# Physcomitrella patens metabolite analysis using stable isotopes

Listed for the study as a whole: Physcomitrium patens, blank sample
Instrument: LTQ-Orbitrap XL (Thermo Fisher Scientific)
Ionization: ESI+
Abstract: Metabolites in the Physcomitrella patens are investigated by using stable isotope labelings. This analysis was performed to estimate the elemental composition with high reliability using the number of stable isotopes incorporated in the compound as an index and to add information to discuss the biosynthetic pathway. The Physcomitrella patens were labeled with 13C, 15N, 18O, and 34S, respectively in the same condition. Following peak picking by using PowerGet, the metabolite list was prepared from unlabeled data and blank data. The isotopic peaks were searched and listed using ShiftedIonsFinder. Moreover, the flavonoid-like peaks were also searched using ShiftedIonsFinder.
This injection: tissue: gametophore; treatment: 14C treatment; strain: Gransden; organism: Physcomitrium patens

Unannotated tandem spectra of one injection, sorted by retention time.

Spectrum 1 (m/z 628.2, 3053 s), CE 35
ions <- data.frame(masses = c(207.2, 223.1, 227.2, 267.0, 355.1, 371.1, 445.0, 592.6, 609.3, 610.3),
  heights = c(23, 35, 57, 10, 47, 100, 37, 35, 29, 17))

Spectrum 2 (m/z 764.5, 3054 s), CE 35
ions <- data.frame(masses = c(307.2, 335.4, 475.5, 493.5, 567.4, 585.4, 729.4),
  heights = c(2, 5, 2, 2, 14, 100, 5))

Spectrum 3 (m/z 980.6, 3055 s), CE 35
ions <- data.frame(masses = c(335.4, 497.5, 547.3, 621.4, 639.5, 650.1, 779.6, 783.5, 899.2, 962.2),
  heights = c(45, 8, 46, 12, 100, 7, 10, 21, 12, 10))

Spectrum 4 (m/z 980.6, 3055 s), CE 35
ions <- data.frame(masses = c(325.3, 335.4, 336.7, 551.7, 621.2, 639.5, 640.5, 801.6, 962.9, 963.8),
  heights = c(23, 47, 27, 13, 16, 32, 100, 14, 18, 25))

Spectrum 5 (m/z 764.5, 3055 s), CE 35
ions <- data.frame(masses = c(307.4, 482.5, 500.6, 501.6, 568.5, 585.6, 586.5, 729.4, 730.1, 747.3),
  heights = c(6, 13, 20, 6, 20, 24, 100, 6, 12, 29))

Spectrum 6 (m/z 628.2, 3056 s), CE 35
ions <- data.frame(masses = c(191.0, 207.1, 223.1, 227.3, 355.0, 371.0, 445.1, 592.6, 609.2, 610.2),
  heights = c(8, 21, 46, 28, 49, 100, 38, 40, 22, 22))

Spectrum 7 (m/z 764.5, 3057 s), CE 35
ions <- data.frame(masses = c(307.3, 335.4, 493.5, 567.4, 585.4, 729.2),
  heights = c(3, 5, 2, 14, 100, 6))

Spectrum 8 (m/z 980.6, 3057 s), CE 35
ions <- data.frame(masses = c(335.4, 337.3, 395.4, 543.5, 621.4, 639.5, 663.7, 783.3, 799.3, 800.5),
  heights = c(13, 6, 7, 7, 22, 100, 5, 7, 6, 5))

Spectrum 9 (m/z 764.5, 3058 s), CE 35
ions <- data.frame(masses = c(482.4, 483.4, 500.6, 501.5, 568.4, 585.6, 586.6, 705.4, 730.2, 747.5),
  heights = c(28, 6, 13, 8, 27, 33, 100, 9, 11, 32))

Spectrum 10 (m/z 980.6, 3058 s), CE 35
ions <- data.frame(masses = c(335.5, 336.5, 545.7, 548.9, 622.5, 639.5, 640.5, 801.2, 802.0, 921.9),
  heights = c(45, 16, 25, 14, 27, 21, 100, 18, 11, 13))

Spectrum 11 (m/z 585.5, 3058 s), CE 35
ions <- data.frame(masses = c(461.5, 475.5, 487.4, 493.5, 501.5, 511.5, 529.5, 549.4, 566.8, 567.5),
  heights = c(8, 17, 7, 43, 7, 23, 7, 7, 6, 100))

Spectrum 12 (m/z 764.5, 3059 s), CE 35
ions <- data.frame(masses = c(307.4, 335.4, 493.5, 567.5, 585.4, 729.3),
  heights = c(2, 4, 2, 14, 100, 5))

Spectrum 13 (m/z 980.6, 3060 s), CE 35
ions <- data.frame(masses = c(335.4, 337.4, 621.9, 639.4, 702.5, 783.3, 801.0, 827.7, 936.4, 962.5),
  heights = c(67, 7, 9, 100, 8, 16, 16, 7, 7, 13))

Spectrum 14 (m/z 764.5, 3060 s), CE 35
ions <- data.frame(masses = c(335.4, 482.3, 483.4, 500.4, 501.5, 568.5, 585.7, 586.6, 730.4, 747.4),
  heights = c(8, 19, 6, 22, 8, 11, 35, 100, 20, 26))

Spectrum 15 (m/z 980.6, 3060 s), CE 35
ions <- data.frame(masses = c(336.5, 337.3, 427.5, 621.6, 622.4, 639.4, 640.5, 766.2, 783.5, 881.4),
  heights = c(39, 21, 18, 25, 29, 100, 79, 23, 46, 29))

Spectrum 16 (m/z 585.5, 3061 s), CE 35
ions <- data.frame(masses = c(227.2, 461.4, 475.5, 493.4, 501.5, 511.4, 515.3, 529.5, 549.4, 567.4),
  heights = c(12, 7, 18, 39, 7, 17, 6, 7, 7, 100))

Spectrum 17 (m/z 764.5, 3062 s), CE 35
ions <- data.frame(masses = c(307.4, 335.3, 567.4, 585.4, 729.4),
  heights = c(3, 4, 12, 100, 5))

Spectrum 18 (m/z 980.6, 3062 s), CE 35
ions <- data.frame(masses = c(335.4, 355.5, 469.6, 621.3, 632.1, 639.5, 709.8, 783.4, 799.8, 898.3),
  heights = c(74, 9, 11, 26, 10, 100, 12, 37, 19, 12))

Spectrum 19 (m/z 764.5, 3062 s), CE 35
ions <- data.frame(masses = c(482.5, 483.4, 500.5, 501.6, 568.5, 585.4, 586.5, 729.4, 730.4, 747.6),
  heights = c(11, 5, 6, 5, 12, 24, 100, 7, 7, 20))

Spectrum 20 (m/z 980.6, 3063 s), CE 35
ions <- data.frame(masses = c(335.4, 336.5, 479.4, 492.5, 547.4, 639.5, 640.6, 759.8, 783.3, 800.5),
  heights = c(18, 12, 13, 12, 16, 23, 100, 12, 10, 10))

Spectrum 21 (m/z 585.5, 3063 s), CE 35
ions <- data.frame(masses = c(227.2, 337.4, 475.4, 487.4, 493.4, 501.5, 511.6, 529.5, 549.5, 567.4),
  heights = c(20, 5, 17, 7, 41, 6, 17, 7, 8, 100))

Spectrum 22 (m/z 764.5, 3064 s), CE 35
ions <- data.frame(masses = c(307.3, 335.3, 475.5, 493.4, 567.5, 585.4, 729.2),
  heights = c(3, 5, 2, 2, 13, 100, 5))

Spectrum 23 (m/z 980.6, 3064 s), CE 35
ions <- data.frame(masses = c(335.6, 337.2, 359.5, 525.6, 621.4, 639.4, 660.4, 780.3, 902.7, 944.6),
  heights = c(21, 22, 21, 20, 22, 100, 18, 10, 19, 21))

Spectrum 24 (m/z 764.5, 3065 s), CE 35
ions <- data.frame(masses = c(335.3, 482.6, 483.6, 500.4, 568.5, 585.4, 586.5, 730.4, 747.5, 748.2),
  heights = c(7, 19, 9, 15, 16, 15, 100, 7, 15, 3))

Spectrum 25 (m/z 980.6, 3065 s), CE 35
ions <- data.frame(masses = c(335.4, 336.5, 361.5, 475.5, 621.4, 639.5, 640.5, 684.6, 784.7, 962.9),
  heights = c(37, 17, 12, 12, 13, 29, 100, 14, 12, 14))

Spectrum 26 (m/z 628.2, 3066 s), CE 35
ions <- data.frame(masses = c(207.1, 223.1, 267.1, 355.1, 371.0, 444.9, 592.0, 592.8, 609.5, 610.4),
  heights = c(17, 26, 9, 45, 100, 38, 13, 32, 25, 18))

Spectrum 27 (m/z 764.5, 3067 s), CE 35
ions <- data.frame(masses = c(307.3, 335.3, 493.3, 567.4, 585.4, 729.2),
  heights = c(3, 4, 2, 14, 100, 6))

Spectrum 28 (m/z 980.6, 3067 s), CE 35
ions <- data.frame(masses = c(335.4, 337.3, 393.4, 547.5, 617.8, 621.3, 639.4, 640.0, 783.6, 962.8),
  heights = c(25, 5, 4, 4, 4, 19, 100, 5, 8, 6))

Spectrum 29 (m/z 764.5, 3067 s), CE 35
ions <- data.frame(masses = c(336.3, 482.5, 483.5, 500.5, 568.5, 585.5, 586.5, 593.6, 730.3, 747.2),
  heights = c(7, 14, 10, 24, 31, 33, 100, 7, 11, 23))

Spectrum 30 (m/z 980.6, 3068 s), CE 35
ions <- data.frame(masses = c(335.2, 337.6, 464.5, 503.4, 633.8, 639.5, 640.5, 724.4, 920.2, 963.5),
  heights = c(51, 42, 34, 36, 39, 81, 100, 36, 60, 86))

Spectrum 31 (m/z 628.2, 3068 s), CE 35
ions <- data.frame(masses = c(207.1, 223.1, 267.1, 355.1, 371.0, 445.1, 591.9, 592.6, 609.4, 610.3),
  heights = c(12, 28, 9, 33, 100, 35, 8, 26, 19, 16))

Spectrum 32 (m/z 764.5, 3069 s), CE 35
ions <- data.frame(masses = c(307.2, 335.4, 475.4, 493.5, 567.4, 585.4, 729.3),
  heights = c(3, 4, 2, 2, 14, 100, 6))

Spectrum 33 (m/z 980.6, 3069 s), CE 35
ions <- data.frame(masses = c(335.4, 547.4, 639.5, 652.5, 661.5, 701.3, 783.5, 947.9, 962.8, 963.9),
  heights = c(70, 20, 100, 7, 10, 17, 45, 19, 53, 16))

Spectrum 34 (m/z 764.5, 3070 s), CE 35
ions <- data.frame(masses = c(335.3, 482.5, 500.5, 501.5, 568.6, 585.7, 586.5, 684.5, 729.8, 747.4),
  heights = c(8, 12, 14, 15, 11, 12, 100, 5, 5, 35))

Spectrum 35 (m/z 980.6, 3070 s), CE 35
ions <- data.frame(masses = c(336.2, 535.0, 548.6, 639.6, 640.5, 784.1, 798.8, 944.9, 949.6, 963.0),
  heights = c(15, 18, 34, 71, 100, 15, 33, 18, 25, 19))

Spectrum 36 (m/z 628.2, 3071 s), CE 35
ions <- data.frame(masses = c(207.1, 223.1, 355.1, 371.0, 429.0, 445.1, 592.0, 592.7, 609.4, 610.2),
  heights = c(20, 34, 48, 100, 11, 40, 7, 26, 17, 15))

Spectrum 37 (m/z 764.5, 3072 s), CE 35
ions <- data.frame(masses = c(307.3, 335.3, 475.4, 493.4, 567.5, 585.4, 729.3),
  heights = c(3, 5, 2, 2, 13, 100, 5))

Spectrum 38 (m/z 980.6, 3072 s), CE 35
ions <- data.frame(masses = c(333.3, 335.4, 337.1, 357.1, 621.7, 639.6, 699.4, 782.8, 784.8, 803.2),
  heights = c(27, 100, 27, 30, 34, 87, 29, 32, 28, 24))

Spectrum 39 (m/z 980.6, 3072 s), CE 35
ions <- data.frame(masses = c(335.4, 337.4, 338.3, 377.4, 621.3, 639.5, 640.2, 640.8, 742.0, 963.3),
  heights = c(47, 24, 23, 29, 33, 100, 48, 23, 23, 39))

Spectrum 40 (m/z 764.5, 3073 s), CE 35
ions <- data.frame(masses = c(336.2, 447.5, 482.6, 500.5, 501.5, 568.5, 585.5, 586.4, 730.5, 747.4),
  heights = c(11, 12, 28, 22, 10, 13, 35, 100, 23, 41))

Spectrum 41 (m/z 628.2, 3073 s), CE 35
ions <- data.frame(masses = c(207.1, 223.2, 267.2, 355.2, 371.1, 429.1, 445.0, 592.8, 609.4, 610.4),
  heights = c(18, 33, 6, 47, 100, 11, 46, 35, 23, 25))

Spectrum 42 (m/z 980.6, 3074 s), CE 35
ions <- data.frame(masses = c(335.3, 337.2, 359.3, 361.4, 529.4, 547.5, 621.5, 639.5, 783.3, 801.1),
  heights = c(28, 10, 3, 3, 3, 7, 16, 100, 13, 3))

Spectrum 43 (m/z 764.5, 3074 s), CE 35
ions <- data.frame(masses = c(307.3, 335.4, 337.4, 493.5, 500.5, 567.6, 585.5, 622.3, 729.4, 746.6),
  heights = c(3, 6, 3, 3, 4, 13, 100, 3, 12, 6))

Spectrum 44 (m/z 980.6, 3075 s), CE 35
ions <- data.frame(masses = c(335.3, 371.4, 621.6, 622.7, 639.4, 640.4, 659.6, 893.2, 945.1, 963.1),
  heights = c(22, 11, 16, 17, 69, 100, 16, 14, 14, 51))

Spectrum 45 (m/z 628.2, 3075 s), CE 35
ions <- data.frame(masses = c(207.1, 223.1, 267.1, 355.2, 371.0, 375.2, 444.9, 592.7, 609.7, 610.5),
  heights = c(16, 32, 14, 44, 100, 7, 37, 36, 23, 17))

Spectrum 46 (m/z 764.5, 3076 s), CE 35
ions <- data.frame(masses = c(482.4, 483.5, 500.4, 501.5, 567.6, 568.6, 585.6, 586.5, 747.2, 747.9),
  heights = c(28, 13, 28, 13, 17, 23, 18, 100, 28, 24))

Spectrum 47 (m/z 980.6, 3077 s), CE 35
ions <- data.frame(masses = c(335.4, 337.4, 359.4, 361.4, 497.2, 547.6, 621.4, 639.4, 783.3, 801.2),
  heights = c(25, 11, 3, 3, 2, 6, 17, 100, 15, 3))

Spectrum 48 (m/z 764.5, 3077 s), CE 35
ions <- data.frame(masses = c(307.3, 335.4, 482.5, 493.4, 515.5, 567.4, 585.4, 622.5, 729.3, 747.3),
  heights = c(4, 4, 4, 3, 3, 13, 100, 4, 11, 5))

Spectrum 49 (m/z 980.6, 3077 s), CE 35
ions <- data.frame(masses = c(287.2, 335.3, 336.2, 337.4, 515.6, 541.7, 639.6, 640.6, 784.6, 935.3),
  heights = c(26, 61, 43, 27, 45, 26, 53, 100, 24, 27))

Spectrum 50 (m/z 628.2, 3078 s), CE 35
ions <- data.frame(masses = c(207.0, 223.1, 267.1, 355.1, 371.0, 445.0, 592.6, 609.1, 609.9, 610.6),
  heights = c(17, 34, 11, 40, 100, 37, 46, 12, 22, 13))

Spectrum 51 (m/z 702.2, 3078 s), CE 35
ions <- data.frame(masses = c(281.1, 341.1, 355.2, 370.9, 429.1, 445.1, 503.2, 665.7, 666.6, 685.1),
  heights = c(17, 28, 34, 41, 100, 88, 66, 19, 67, 24))

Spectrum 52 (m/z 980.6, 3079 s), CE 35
ions <- data.frame(masses = c(335.3, 337.3, 359.3, 361.3, 497.3, 547.5, 621.4, 639.4, 783.4, 800.9),
  heights = c(25, 10, 3, 3, 3, 5, 18, 100, 11, 3))

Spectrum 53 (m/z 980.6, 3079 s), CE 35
ions <- data.frame(masses = c(335.4, 410.3, 446.0, 526.2, 622.6, 639.4, 640.4, 683.9, 693.1, 963.4),
  heights = c(34, 14, 15, 15, 50, 100, 72, 21, 16, 15))

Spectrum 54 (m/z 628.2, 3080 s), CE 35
ions <- data.frame(masses = c(207.1, 223.1, 267.1, 355.1, 371.0, 444.9, 592.2, 592.9, 609.3, 610.1),
  heights = c(22, 26, 9, 44, 100, 37, 13, 18, 12, 22))

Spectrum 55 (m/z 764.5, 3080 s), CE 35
ions <- data.frame(masses = c(335.3, 482.5, 500.5, 567.5, 585.5, 622.3, 729.2, 731.4, 746.1, 747.2),
  heights = c(5, 8, 6, 17, 100, 8, 11, 7, 9, 5))

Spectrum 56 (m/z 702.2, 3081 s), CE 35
ions <- data.frame(masses = c(223.1, 281.2, 341.1, 355.1, 371.0, 429.0, 444.9, 503.3, 666.5, 683.4),
  heights = c(16, 23, 21, 31, 46, 100, 79, 59, 62, 23))

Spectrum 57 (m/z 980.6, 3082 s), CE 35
ions <- data.frame(masses = c(335.3, 337.3, 361.3, 529.5, 547.5, 621.5, 638.8, 639.5, 783.3, 801.1),
  heights = c(28, 10, 4, 3, 6, 18, 6, 100, 14, 4))

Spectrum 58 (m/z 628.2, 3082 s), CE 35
ions <- data.frame(masses = c(191.2, 207.2, 223.1, 355.1, 371.0, 429.1, 444.9, 592.7, 609.2, 610.1),
  heights = c(8, 16, 26, 39, 100, 9, 45, 32, 14, 21))

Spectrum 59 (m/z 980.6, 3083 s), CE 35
ions <- data.frame(masses = c(335.3, 341.2, 359.3, 621.9, 639.6, 640.5, 684.8, 688.7, 802.1, 953.8),
  heights = c(41, 22, 23, 30, 61, 100, 32, 22, 32, 22))

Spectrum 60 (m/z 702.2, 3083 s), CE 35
ions <- data.frame(masses = c(281.1, 341.1, 355.1, 371.2, 429.1, 445.0, 503.3, 666.6, 683.4, 685.2),
  heights = c(17, 19, 35, 37, 100, 77, 50, 62, 17, 19))
